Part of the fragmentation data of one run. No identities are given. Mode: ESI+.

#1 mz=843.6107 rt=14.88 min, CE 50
641.302:72; 687.108:59; 729.654:56; 760.405:68; 767.441:75; 840.967:100

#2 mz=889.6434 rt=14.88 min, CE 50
441.431:100; 447.675:95

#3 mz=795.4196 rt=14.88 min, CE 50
110.071:100; 120.080:94; 290.518:89; 621.908:94

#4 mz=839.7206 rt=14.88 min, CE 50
110.071:100; 120.081:33; 129.102:31; 201.038:25

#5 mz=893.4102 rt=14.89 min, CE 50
411.076:65; 497.214:74; 524.247:100; 566.284:98

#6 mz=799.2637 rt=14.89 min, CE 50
467.185:100; 692.376:99

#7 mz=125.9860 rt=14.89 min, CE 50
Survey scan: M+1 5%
47.043:33; 84.960:100; 101.933:36; 108.045:84

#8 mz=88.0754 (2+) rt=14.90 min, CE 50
41.058:9; 43.018:28; 54.029:9; 56.146:9; 58.291:9; 70.065:59; 76.736:8; 81.193:9; 81.559:8; 88.076:100; 137.076:10; 149.958:8

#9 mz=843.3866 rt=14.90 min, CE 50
749.421:100

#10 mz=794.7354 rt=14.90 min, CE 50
90.727:91; 94.334:99; 110.071:100; 129.103:97

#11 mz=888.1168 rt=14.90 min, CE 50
110.071:100; 120.081:28; 129.102:23; 228.427:26; 257.402:18

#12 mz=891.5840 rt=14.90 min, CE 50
467.189:54; 513.756:43; 572.328:46; 634.338:44; 654.359:85; 724.377:48; 765.436:49; 767.430:100; 820.467:50; 889.882:54

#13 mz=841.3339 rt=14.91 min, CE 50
428.245:18; 466.278:19; 467.189:41; 479.272:21; 484.283:22; 524.245:19; 538.224:28; 546.259:19; 553.311:45; 554.297:26; 637.330:29; 638.340:18; 654.357:100; 655.360:43; 656.359:27; 694.379:18; 721.410:19; 726.400:19; 749.437:33; 750.434:18; 767.440:94; 768.445:31; 772.427:29; 820.489:29; 831.460:23

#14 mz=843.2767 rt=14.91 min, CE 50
536.260:62; 654.352:76; 767.434:100

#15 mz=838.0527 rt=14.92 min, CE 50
150.379:93; 269.141:100

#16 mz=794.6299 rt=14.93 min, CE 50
101.711:61; 110.071:100; 121.219:70; 228.426:84; 238.999:75; 622.342:73

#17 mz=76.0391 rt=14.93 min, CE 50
42.160:73; 42.264:90; 45.630:84; 46.562:81; 50.143:71; 59.658:72; 70.118:100; 76.039:89

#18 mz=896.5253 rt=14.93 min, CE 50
480.988:84; 533.589:80; 643.316:87; 654.355:100; 718.036:91

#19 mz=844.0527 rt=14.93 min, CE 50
530.274:74; 768.452:100

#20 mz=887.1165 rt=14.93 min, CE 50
110.071:100; 111.525:18; 120.081:33; 122.540:19; 129.102:21; 149.367:16

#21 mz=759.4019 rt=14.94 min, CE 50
752.409:100

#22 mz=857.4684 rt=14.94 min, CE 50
400.675:70; 408.523:78; 409.819:71; 421.806:70; 437.619:73; 444.282:62; 479.985:68; 484.816:96; 491.148:72; 494.786:63; 553.521:76; 577.262:87; 587.432:73; 653.233:76; 653.764:66; 680.728:63; 728.491:61; 742.642:75; 783.227:67; 812.051:82; 823.081:100

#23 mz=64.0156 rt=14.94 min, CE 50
48.383:100; 49.359:100; 52.260:97

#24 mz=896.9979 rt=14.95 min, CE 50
760.322:84; 772.939:100

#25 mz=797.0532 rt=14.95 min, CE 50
423.198:28; 441.186:29; 466.274:40; 467.191:58; 479.268:29; 524.246:30; 527.799:33; 538.232:34; 553.311:83; 621.333:25; 623.310:32; 627.307:27; 636.851:53; 637.344:49; 654.362:98; 655.359:51; 656.366:38; 693.393:36; 694.387:27; 724.894:28; 737.400:29; 749.446:32; 767.445:100; 768.438:63; 772.934:38; 794.911:39

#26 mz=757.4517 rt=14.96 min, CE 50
400.166:65; 467.196:77; 524.249:69; 553.308:100; 654.356:91; 753.425:79

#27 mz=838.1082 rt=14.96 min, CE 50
93.906:61; 110.072:100; 110.526:66; 137.592:57; 166.298:61; 228.437:65; 564.102:59

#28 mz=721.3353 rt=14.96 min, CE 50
569.531:100

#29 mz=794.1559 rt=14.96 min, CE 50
110.071:100; 118.953:70; 132.973:62; 155.141:60; 249.231:62; 496.812:58; 720.655:67

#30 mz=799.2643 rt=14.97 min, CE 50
400.164:57; 524.245:69; 654.362:100; 718.366:87; 767.456:80; 791.439:55; 797.001:75

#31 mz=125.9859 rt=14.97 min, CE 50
75.892:28; 84.960:46; 108.045:100

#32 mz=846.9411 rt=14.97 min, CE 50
480.026:74; 767.437:100; 767.640:79

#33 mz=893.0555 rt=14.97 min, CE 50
548.595:71; 637.305:62; 654.368:96; 830.805:81; 889.951:100

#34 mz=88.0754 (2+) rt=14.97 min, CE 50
43.018:22; 43.662:9; 51.733:7; 52.389:9; 56.011:9; 58.368:8; 67.783:8; 70.065:57; 77.223:8; 88.076:100; 114.628:8; 122.723:9; 131.495:9; 156.133:8; 169.056:9

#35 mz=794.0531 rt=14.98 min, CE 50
89.096:65; 99.924:73; 110.072:100; 120.081:71; 316.910:90; 504.944:79

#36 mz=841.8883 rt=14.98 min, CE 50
400.164:19; 445.207:35; 467.190:21; 524.251:27; 538.228:27; 553.306:49; 554.306:21; 559.295:26; 576.322:22; 611.921:24; 654.359:100; 655.361:36; 693.898:20; 767.444:51; 768.441:22; 772.426:27; 784.442:30

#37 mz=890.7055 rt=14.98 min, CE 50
400.163:25; 417.212:19; 428.248:19; 466.277:26; 467.186:28; 476.255:23; 497.209:20; 546.256:21; 553.306:36; 637.329:26; 654.359:89; 655.363:38; 656.366:31; 693.381:22; 726.391:22; 749.440:31; 760.167:19; 767.440:100; 768.438:58; 772.428:27; 772.928:36; 795.415:20; 813.428:34; 820.475:21; 839.436:21; 866.507:47; 867.506:22

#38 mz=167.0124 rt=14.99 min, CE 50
144.076:100

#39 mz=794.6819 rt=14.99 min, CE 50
110.071:100; 110.854:61; 147.992:57; 489.270:60; 751.436:58

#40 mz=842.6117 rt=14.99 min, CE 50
422.058:86; 447.539:87; 505.938:86; 506.781:95; 814.405:100

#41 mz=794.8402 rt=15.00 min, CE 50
94.705:85; 110.072:100; 120.617:69; 158.399:68; 348.327:77

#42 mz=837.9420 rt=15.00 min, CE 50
109.068:45; 110.071:100; 120.080:47; 263.218:46; 391.477:38

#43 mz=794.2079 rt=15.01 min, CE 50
84.081:67; 109.046:43; 110.071:100; 150.837:57; 180.085:46; 304.916:52; 384.704:43; 392.894:47; 475.926:54; 533.246:53; 557.460:54; 729.789:58

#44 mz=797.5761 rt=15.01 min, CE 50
400.162:33; 414.226:36; 467.190:50; 484.287:39; 524.245:32; 538.228:43; 553.313:56; 554.277:32; 637.335:54; 654.357:100; 655.363:65; 693.381:41; 725.391:35; 767.436:91

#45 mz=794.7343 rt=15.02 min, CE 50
95.211:83; 106.775:76; 110.071:100; 128.864:89; 628.836:80

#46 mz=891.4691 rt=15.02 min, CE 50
412.223:41; 416.558:39; 441.189:36; 524.240:37; 553.308:57; 582.289:42; 654.359:100; 767.438:99; 768.444:51; 867.511:55

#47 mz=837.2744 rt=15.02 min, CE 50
110.071:100; 111.859:35; 285.226:37; 441.165:35; 451.868:37; 777.862:35

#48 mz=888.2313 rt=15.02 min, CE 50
110.072:100; 120.081:32; 129.102:39

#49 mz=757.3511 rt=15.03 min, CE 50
467.185:55; 621.336:63; 637.334:77; 654.356:100; 655.361:76

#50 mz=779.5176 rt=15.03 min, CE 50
442.958:90; 445.609:85; 506.906:72; 512.875:84; 558.779:75; 560.541:91; 588.405:76; 602.096:78; 644.762:77; 687.335:100; 712.301:82; 742.664:73

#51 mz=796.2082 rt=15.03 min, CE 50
528.144:78; 684.220:100

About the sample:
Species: Homo sapiens (uninfected)
Instrument: Thermo Orbitrap Exploris 240
Health: uninfected
Treatment: vehicle (DMSO)
Time: 12 h
Material: red blood cells
Sample: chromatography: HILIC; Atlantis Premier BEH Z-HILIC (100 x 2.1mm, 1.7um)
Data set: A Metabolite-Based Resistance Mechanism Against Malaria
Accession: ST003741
